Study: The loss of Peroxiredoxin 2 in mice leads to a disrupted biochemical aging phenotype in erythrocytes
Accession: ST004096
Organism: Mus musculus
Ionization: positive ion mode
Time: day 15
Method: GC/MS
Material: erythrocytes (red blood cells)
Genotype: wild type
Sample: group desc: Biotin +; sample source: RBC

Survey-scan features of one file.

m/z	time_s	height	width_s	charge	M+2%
134.9	987	9.3e4	2	-	-
219.1	987	6.5e4	2	-	-
55.2	987	6.4e4	2	-	-
134.2	988	7.4e4	2	-	-
95.3	988	9.0e4	1	-	-
357.1	988	7.2e4	3	-	-
72.4	989	2.2e5	2	-	-
95.8	989	1.5e5	2	-	-
149.1	989	9.9e4	9	-	-
250.7	989	7.1e4	3	-	-
97.0	990	7.2e4	5	-	-
503.1	990	6.8e4	2	-	-
429.1	990	1.7e5	8	-	-
343.1	990	1.7e5	4	-	-
340.0	990	8.3e4	5	-	-
253.3	990	7.8e4	1	-	-
295.2	990	6.7e4	3	-	-
72.0	990	1.4e5	1	-	-
254.0	991	6.4e4	2	-	-
237.1	991	6.6e4	2	-	-
249.0	991	1.1e5	2	-	-
221.9	991	6.3e4	2	-	-
251.1	992	8.6e4	2	-	-
66.0	992	6.4e4	1	-	-
72.4	993	2.2e5	2	-	-
204.9	993	1.8e5	1	-	-
223.2	993	7.0e4	1	-	-
190.2	993	7.3e4	1	-	-
356.1	993	9.1e4	2	-	-
119.3	993	6.7e4	2	-	-
355.1	993	1.9e5	10	-	-
401.2	993	7.4e4	2	-	-
431.2	994	6.9e4	2	-	-
219.1	994	6.7e4	1	-	-
326.1	994	1.1e5	2	-	-
295.2	994	8.2e4	2	-	-
280.4	995	2.2e5	3	-	-
205.6	995	1.7e5	4	-	-
132.6	995	1.3e5	1	-	-
311.1	995	8.2e4	2	-	-
87.1	995	6.8e4	1	-	-
357.1	995	8.2e4	2	-	-
415.4	995	7.2e4	4	-	-
130.9	996	8.3e4	1	-	-
269.2	996	7.7e4	1	1	-
163.0	996	7.2e4	4	-	-
115.1	996	6.3e4	2	-	-
340.6	996	1.5e5	3	-	-
119.0	996	9.1e4	3	-	-
95.0	996	7.6e4	1	-	-
133.1	997	2.2e5	7	-	-
194.1	997	8.4e4	2	-	-
279.9	997	1.2e5	3	-	-
328.0	997	8.9e4	2	-	-
248.8	997	6.5e4	2	-	-
96.3	997	1.3e5	1	-	-
190.2	997	7.0e4	5	-	-
279.3	997	6.9e4	2	-	-
95.6	998	1.0e5	3	-	-
430.3	998	7.5e4	2	-	-
164.9	998	7.1e4	1	-	-
295.3	998	7.0e4	3	-	-
131.2	998	7.6e4	2	-	-
356.1	999	8.6e4	5	-	-
324.0	999	6.4e4	1	-	-
280.5	999	2.0e5	5	-	-
430.0	999	8.8e4	1	-	-
250.7	999	8.2e4	2	-	-
210.1	999	7.3e4	9	-	-
356.4	999	6.3e4	3	-	-
415.0	999	1.0e5	1	-	-
102.9	999	7.9e4	11	-	-
163.1	999	7.5e4	2	-	-
130.6	999	6.7e4	4	-	-
342.0	1000	2.3e5	3	-	-
268.2	1000	6.7e4	2	-	-
266.2	1000	7.3e4	4	-	-
162.8	1000	6.5e4	3	-	-
280.1	1000	8.8e4	2	-	-
118.7	1000	6.9e4	2	-	-
205.1	1000	1.6e5	5	-	-
195.1	1001	6.9e4	1	-	-
325.8	1001	7.1e4	2	-	-
264.5	1001	6.4e4	1	-	-
253.1	1002	9.6e4	3	-	-
135.3	1002	8.7e4	2	-	-
177.1	1002	1.3e5	4	-	-
251.1	1002	1.2e5	2	-	-
269.1	1002	8.0e4	1	-	-
430.2	1003	9.6e4	1	-	-
146.4	1003	9.1e4	5	-	-
221.2	1003	1.6e5	6	-	-
343.2	1003	1.4e5	2	-	-
265.1	1003	1.4e5	11	-	-
265.9	1003	6.6e4	2	-	-
251.1	1003	8.1e4	2	-	-
131.0	1003	6.9e4	2	-	-
163.1	1004	8.4e4	3	-	-
268.0	1004	7.4e4	5	-	-
96.8	1004	8.5e4	6	-	-
429.1	1005	2.1e5	2	-	-
132.2	1005	9.5e4	1	-	-
195.1	1005	8.5e4	2	-	-
326.7	1005	1.0e5	3	-	-
192.1	1005	1.4e5	7	-	-
209.2	1006	2.7e5	2	-	-
205.8	1006	1.9e5	10	-	-
264.9	1006	1.3e5	4	-	-
103.0	1006	6.7e4	2	-	-
279.4	1006	6.8e4	1	-	-
189.3	1007	6.8e4	2	-	-
95.4	1007	6.4e4	1	-	-
356.4	1007	6.6e4	2	-	-
340.4	1008	1.1e5	2	-	-
203.5	1008	6.9e4	1	-	-
328.1	1008	6.4e4	2	-	-
204.2	1008	1.3e5	2	-	-
131.3	1008	9.3e4	1	-	-
339.9	1008	7.9e4	2	-	-
87.2	1008	6.8e4	2	-	-
195.2	1008	7.8e4	2	-	-
431.1	1008	6.5e4	2	-	-
149.2	1009	1.1e5	1	-	-
221.8	1009	6.5e4	2	-	-
72.1	1009	1.7e5	2	-	-
177.1	1009	1.1e5	2	-	-
118.6	1009	7.3e4	1	-	-
356.1	1010	9.8e4	1	-	-
220.8	1010	8.8e4	4	-	-
240.0	1010	6.4e4	2	-	-
249.1	1010	1.3e5	3	-	-
190.3	1010	6.6e4	1	-	-
266.2	1010	6.6e4	6	-	-
279.2	1011	7.3e4	3	-	-
95.2	1011	7.4e4	2	-	-
253.1	1011	6.9e4	3	-	-
269.1	1011	9.4e4	2	-	-
191.9	1011	7.3e4	2	-	-
399.1	1011	6.7e4	5	-	-
176.7	1011	8.7e4	3	-	-
219.1	1012	8.7e4	2	-	-
133.8	1012	8.2e4	2	-	-
267.3	1013	1.8e5	1	-	-
210.1	1013	1.0e5	3	-	-
325.1	1013	1.9e5	6	-	-
355.5	1013	1.1e5	2	-	-
117.1	1014	8.2e4	1	-	-
149.3	1014	7.6e4	2	-	-
279.6	1014	7.2e4	3	-	-
340.3	1015	1.0e5	3	-	-
354.7	1015	1.0e5	1	-	-
190.2	1015	8.7e4	3	-	-
416.2	1015	7.3e4	1	-	-
328.2	1015	6.3e4	3	-	-
192.1	1015	1.3e5	4	-	-
203.6	1015	6.7e4	2	-	-
400.9	1015	8.4e4	1	-	-
145.1	1015	8.3e4	1	-	-
195.3	1016	6.8e4	1	1	-
117.1	1016	6.5e4	1	-	-
59.1	1016	9.1e4	6	-	-
414.7	1016	7.8e4	4	-	-
89.1	1016	6.5e4	1	-	-
327.2	1016	1.5e5	3	-	-
205.1	1016	1.3e5	8	-	-
146.2	1017	1.2e5	2	-	-
204.1	1017	9.1e4	3	-	-
66.2	1017	7.1e4	1	-	-
343.3	1017	8.9e4	2	-	-
251.0	1017	8.7e4	2	-	-
280.1	1017	1.3e5	3	-	-
357.1	1017	8.2e4	2	1	-
87.4	1017	7.3e4	1	-	-
197.1	1018	7.9e4	4	-	-
267.1	1018	2.1e5	7	-	-
205.2	1018	1.8e5	3	-	-
96.4	1018	1.4e5	2	-	-
339.3	1018	7.6e4	1	-	-
205.9	1018	1.6e5	2	-	-
356.1	1018	1.0e5	4	-	-
279.6	1018	7.1e4	2	-	-
327.0	1019	1.7e5	9	-	-
133.5	1019	1.1e5	1	-	-
284.1	1019	8.8e4	3	-	-
203.1	1019	8.0e4	2	-	-
415.1	1019	1.2e5	2	1	-
210.2	1019	9.2e4	2	-	-
430.1	1019	9.6e4	4	-	-
149.1	1020	9.7e4	3	-	-
55.0	1020	6.7e4	3	-	-
145.6	1020	6.5e4	3	-	-
119.1	1020	8.5e4	14	-	-
339.2	1021	7.3e4	3	-	-
328.0	1021	7.1e4	5	-	-
222.2	1021	8.4e4	2	-	-
195.2	1022	7.2e4	2	-	-
220.6	1022	7.7e4	4	-	-
204.4	1022	8.8e4	1	-	-
253.1	1022	7.4e4	1	-	-
354.4	1022	7.0e4	1	-	-
72.3	1023	2.4e5	2	-	-
177.0	1023	1.4e5	1	-	-
205.1	1023	1.7e5	7	-	-
250.2	1023	7.4e4	2	-	-
203.1	1023	7.1e4	2	-	-
269.1	1023	7.0e4	2	-	-
401.2	1023	6.9e4	1	-	-
280.1	1023	1.5e5	1	-	-
145.2	1023	6.7e4	3	-	-
71.8	1024	8.1e4	2	-	-
96.1	1024	2.6e5	4	-	-
324.9	1024	1.6e5	5	-	-
205.8	1024	1.4e5	4	-	-
326.6	1024	9.4e4	2	-	-
340.7	1025	3.1e5	3	-	-
430.2	1025	9.2e4	2	-	-
219.2	1025	7.0e4	8	-	-
190.3	1026	1.0e5	3	-	-
222.3	1026	8.4e4	2	-	-
356.1	1026	7.2e4	4	-	-
96.8	1026	6.4e4	1	-	-
284.1	1026	1.1e5	1	-	-
135.0	1026	1.3e5	2	-	-
253.1	1027	7.0e4	2	-	-
344.1	1027	6.5e4	5	-	-
132.5	1027	1.1e5	3	-	-
355.5	1027	7.8e4	3	-	-
266.1	1027	7.2e4	5	-	-
251.0	1028	9.2e4	5	1	-
266.4	1028	7.0e4	1	-	-
204.0	1028	7.0e4	2	-	-
72.4	1028	2.5e5	4	-	-
178.9	1028	6.5e4	2	-	-
280.6	1029	2.3e5	3	-	-
311.4	1029	1.1e5	2	1	-
131.1	1029	7.8e4	1	-	-
204.5	1030	1.0e5	4	-	-
205.9	1030	2.3e5	2	-	-
181.1	1030	6.8e4	1	-	-
146.3	1030	1.3e5	3	-	-
77.1	1031	6.4e4	7	-	-
280.1	1031	1.2e5	4	-	-
401.1	1031	8.2e4	3	-	-
97.2	1031	7.6e4	1	-	-
340.1	1031	7.3e4	3	-	-
210.2	1031	6.8e4	3	-	-
431.2	1031	6.5e4	3	-	-
72.2	1031	1.8e5	2	-	-
163.0	1031	6.7e4	3	-	-
429.1	1031	1.8e5	10	-	-
95.5	1031	1.3e5	2	-	-
190.2	1031	7.1e4	2	-	-
197.3	1032	8.2e4	1	-	-
279.1	1032	6.4e4	4	-	-
356.1	1033	8.3e4	2	-	-
357.2	1033	6.4e4	3	-	-
148.1	1033	1.2e5	6	-	-
295.0	1033	9.5e4	1	-	-
131.1	1033	6.8e4	4	-	-
328.0	1034	7.3e4	2	-	-
149.1	1035	7.6e4	7	-	-
339.3	1035	7.1e4	6	-	-
313.2	1035	6.7e4	4	-	-
206.2	1035	2.7e5	1	-	-
253.0	1035	7.3e4	2	-	-
176.7	1035	6.9e4	3	-	-
415.1	1035	1.0e5	2	-	-
194.1	1035	7.7e4	3	-	-
343.1	1035	1.7e5	2	-	-
96.8	1036	6.7e4	4	-	-
269.1	1036	6.3e4	3	-	-
328.1	1036	7.0e4	1	-	-
268.1	1036	8.7e4	3	-	-
430.1	1036	7.6e4	3	-	-
280.1	1037	8.1e4	3	-	-
145.1	1037	7.5e4	4	-	-
279.1	1037	6.3e4	5	-	-
205.5	1037	2.1e5	3	-	-
326.7	1037	8.4e4	2	-	-
132.2	1037	7.7e4	1	-	-
204.7	1037	1.5e5	1	-	-
177.1	1037	1.1e5	3	-	-
296.9	1037	6.4e4	2	-	-
284.2	1038	6.6e4	2	-	-
266.6	1038	1.6e5	2	-	-
356.2	1038	1.2e5	2	-	-
340.0	1038	6.7e4	7	-	-
325.0	1038	1.9e5	3	-	-
431.2	1038	7.0e4	1	-	-
134.3	1039	9.1e4	1	-	-
280.3	1039	1.9e5	2	-	-
399.0	1039	8.3e4	2	-	-
146.5	1039	1.9e5	2	-	-
401.1	1039	8.9e4	2	-	-
149.2	1039	8.0e4	3	-	-
340.6	1039	2.0e5	2	-	-
223.1	1039	7.6e4	1	-	-
197.1	1039	6.3e4	5	-	-
210.2	1040	6.7e4	3	-	-
59.1	1040	8.6e4	4	-	-
266.0	1040	8.1e4	4	-	-
87.2	1040	7.6e4	1	-	-
206.1	1040	2.6e5	7	-	-
72.2	1040	1.6e5	4	-	-
192.0	1040	1.0e5	2	-	-
103.1	1041	8.1e4	3	-	-
179.2	1041	7.0e4	2	-	-
220.9	1041	1.4e5	2	-	-
204.1	1041	7.4e4	2	-	-
146.0	1041	7.2e4	2	-	-
131.4	1041	7.2e4	2	-	-
96.1	1041	2.4e5	2	-	-
430.1	1041	8.4e4	1	-	-
195.2	1041	8.7e4	3	-	-
357.2	1042	7.7e4	3	-	-
135.1	1042	1.3e5	6	-	-
416.1	1042	6.9e4	1	-	-
118.6	1042	6.6e4	1	-	-
284.1	1042	6.9e4	3	1	-
204.1	1043	1.1e5	1	-	-
105.1	1043	8.2e4	1	-	-
328.3	1043	6.7e4	1	-	-
267.9	1043	6.3e4	4	-	-
356.1	1043	9.9e4	1	-	-
430.8	1043	8.0e4	2	-	-
204.7	1043	1.2e5	5	-	-
96.8	1043	1.1e5	2	-	-
129.2	1043	7.0e4	3	-	-
149.0	1044	1.0e5	1	-	-
103.1	1044	6.8e4	1	-	-
220.0	1044	6.5e4	4	-	-
340.4	1044	1.2e5	2	-	-
145.1	1044	6.9e4	2	-	-
117.0	1044	8.3e4	10	-	-
210.1	1044	7.3e4	2	-	-
311.3	1044	2.3e5	3	1	28
278.8	1044	8.1e4	3	-	-
205.9	1045	2.2e5	3	-	-
134.1	1045	8.5e4	2	-	-
280.0	1045	8.4e4	2	-	-
339.5	1045	6.4e4	2	-	-
415.4	1045	1.1e5	1	-	-
239.0	1045	7.6e4	2	-	-
81.3	1045	6.3e4	1	-	-
193.1	1045	2.9e5	10	-	-
203.3	1045	7.0e4	2	-	-
176.9	1046	9.2e4	4	-	-
205.1	1046	1.8e5	6	-	-
222.2	1046	7.7e4	4	-	-
97.0	1047	8.2e4	3	-	-
415.1	1047	9.4e4	5	-	-
163.0	1047	8.4e4	1	-	-
59.1	1047	9.0e4	8	-	-
339.0	1047	7.6e4	2	-	-
223.1	1047	7.1e4	3	-	-
250.1	1047	6.3e4	1	-	-
146.1	1048	8.6e4	2	-	-
402.1	1048	6.4e4	1	-	-
204.5	1048	9.7e4	2	-	-
220.5	1048	7.0e4	1	-	-
132.3	1048	1.4e5	2	-	-
295.2	1048	6.7e4	3	-	-
280.2	1049	1.5e5	2	-	-
266.1	1049	6.4e4	2	-	-
206.0	1049	2.4e5	2	-	-
134.0	1049	8.7e4	1	-	-
428.5	1049	7.5e4	1	-	-
189.0	1049	6.7e4	1	-	-
325.0	1049	1.8e5	16	-	-
71.9	1049	7.9e4	5	-	-
328.0	1049	7.4e4	2	-	-
429.9	1049	6.5e4	2	-	-
190.3	1049	6.4e4	1	-	-
96.9	1049	9.9e4	1	-	-
189.2	1049	6.7e4	1	-	-
279.5	1049	6.6e4	1	-	-
249.1	1050	9.4e4	4	-	-
149.2	1050	9.4e4	2	-	-
195.3	1050	6.9e4	2	-	-
119.0	1050	8.6e4	2	-	-
431.1	1050	8.5e4	2	-	-
146.5	1050	1.3e5	2	-	-
77.1	1050	7.0e4	3	-	-
103.0	1050	6.5e4	3	-	-
414.5	1050	6.4e4	3	-	-
192.1	1051	1.2e5	3	-	-
340.2	1051	6.9e4	2	-	-
251.1	1051	1.0e5	1	-	-
134.9	1051	9.6e4	1	-	-
194.1	1051	8.2e4	1	-	-
197.2	1051	7.4e4	2	-	-
125.9	1051	6.5e4	2	-	-
165.1	1051	8.1e4	1	-	-
268.2	1052	7.8e4	2	-	-
221.1	1052	1.7e5	3	-	-
267.2	1052	1.7e5	2	-	-
55.1	1052	9.6e4	2	-	-
210.1	1052	7.8e4	2	-	-
132.1	1052	7.6e4	1	-	-
279.2	1052	6.5e4	2	-	-
